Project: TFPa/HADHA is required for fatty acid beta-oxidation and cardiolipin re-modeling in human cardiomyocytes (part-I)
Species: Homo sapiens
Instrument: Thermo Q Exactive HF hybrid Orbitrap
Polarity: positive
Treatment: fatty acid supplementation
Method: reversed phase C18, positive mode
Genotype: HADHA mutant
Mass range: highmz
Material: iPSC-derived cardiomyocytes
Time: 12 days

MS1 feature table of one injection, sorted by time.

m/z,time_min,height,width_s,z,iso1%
1211.751,6.62,6.0e4,6,1,75
1506.221,6.62,5.9e4,4,1,109
1236.038,6.75,1.7e5,2,1,86
1320.009,6.77,5.3e4,3,-,-
1215.045,6.78,2.8e5,4,-,-
1216.048,6.78,6.9e4,4,1,23
1321.013,6.78,5.4e4,2,1,70
1413.087,6.79,4.9e4,3,1,73
1463.105,6.79,4.7e4,3,1,78
1338.083,6.81,5.9e4,4,1,96
1419.824,6.81,1.9e5,2,1,85
1219.093,6.81,6.3e4,3,1,62
1387.882,6.82,3.3e5,5,1,80
1365.889,6.82,3.2e5,6,1,50
1477.203,6.82,2.3e5,3,1,96
1356.910,6.82,8.3e4,4,-,-
1585.279,6.82,7.1e4,2,1,38
1548.199,6.82,7.0e4,3,1,89
1647.353,6.82,6.6e4,4,1,82
1471.111,6.82,5.7e4,2,1,84
1621.339,6.82,4.7e4,4,1,84
1261.103,6.82,7.0e5,3,1,50
1211.084,6.82,4.2e5,3,1,53
1287.118,6.82,1.5e5,3,-,-
1321.873,6.82,1.5e5,4,1,79
1451.192,6.82,8.4e4,3,1,85
1598.299,6.82,6.8e4,3,1,44
1421.086,6.82,6.2e4,2,-,-
1606.248,6.82,5.1e4,2,1,100
1638.246,6.82,4.9e4,4,1,80
1636.251,6.83,8.8e4,3,-,-
1601.165,6.84,1.0e5,5,-,-
1642.340,6.85,5.7e5,4,1,116
1556.201,6.85,4.7e5,4,1,90
1263.114,6.85,3.4e5,4,-,-
1592.290,6.85,3.1e5,4,1,111
1453.195,6.85,3.1e5,3,1,94
1614.265,6.85,2.6e5,3,1,114
1578.183,6.85,2.0e5,5,1,103
1448.111,6.85,9.3e4,3,1,59
1425.120,6.85,5.3e4,3,1,86
1616.330,6.85,6.6e5,3,1,108
1426.237,6.85,3.9e5,3,1,52
1582.216,6.85,3.8e5,3,1,90
1605.190,6.85,2.0e5,3,-,-
1590.300,6.85,1.9e5,3,-,-
1637.252,6.85,9.5e4,4,-,-
1623.144,6.85,7.3e4,5,-,-
1378.842,6.85,7.2e4,4,1,57
1357.915,6.85,7.1e4,4,-,-
1595.163,6.85,5.8e4,4,1,88
1582.687,6.85,5.8e4,3,1,67
1619.153,6.85,5.2e4,3,-,-
1398.162,6.85,5.0e4,3,1,89
1585.199,6.85,4.6e4,2,-,-
1575.207,6.86,4.4e4,5,2,120
1376.180,6.86,5.7e4,3,1,81
1608.166,6.87,6.7e5,3,1,107
1630.144,6.87,3.5e5,4,1,100
1210.139,6.87,2.7e5,3,1,67
1400.226,6.87,2.6e5,3,1,86
1427.165,6.87,2.3e5,3,1,112
1591.307,6.87,2.2e5,3,-,-
1604.196,6.87,1.9e5,3,-,-
1584.203,6.87,1.5e5,3,-,-
1586.690,6.87,1.4e5,3,1,76
1602.154,6.87,1.3e5,4,1,73
1600.162,6.87,1.3e5,5,-,-
1606.183,6.87,1.2e5,3,-,-
1626.175,6.87,1.2e5,4,1,79
1612.196,6.87,1.2e5,3,1,70
1608.668,6.87,1.1e5,3,1,86
1236.155,6.87,1.0e5,3,1,31
1619.658,6.87,9.0e4,3,2,118
1447.107,6.87,8.6e4,4,-,-
1377.837,6.87,8.6e4,5,-,-
1688.104,6.87,8.6e4,4,-,-
1622.143,6.87,7.8e4,5,-,-
1690.108,6.87,7.1e4,4,-,-
1649.160,6.87,6.7e4,4,-,-
1595.694,6.87,6.3e4,3,1,71
1594.157,6.87,5.4e4,4,-,-
1618.673,6.87,5.1e4,2,-,-
1572.157,6.87,5.0e4,4,1,83
1654.231,6.87,4.8e4,3,1,82
1597.177,6.87,1.0e5,3,2,131
1628.218,6.87,9.6e4,6,1,109
1635.186,6.87,5.0e4,2,-,-
1228.354,6.87,4.4e4,2,2,113
1624.135,6.87,7.3e4,5,1,81
1648.158,6.88,7.2e4,4,-,-
1620.148,6.88,6.6e4,3,-,-
1238.045,6.88,2.6e5,2,-,-
1632.147,6.88,1.8e5,4,1,32
1221.107,6.88,1.1e5,4,1,81
1607.197,6.88,1.0e5,3,-,-
1584.285,6.88,7.0e4,2,1,88
1650.173,6.88,6.7e4,4,1,77
1592.205,6.88,5.2e4,2,-,-
1605.262,6.88,4.9e4,2,1,143
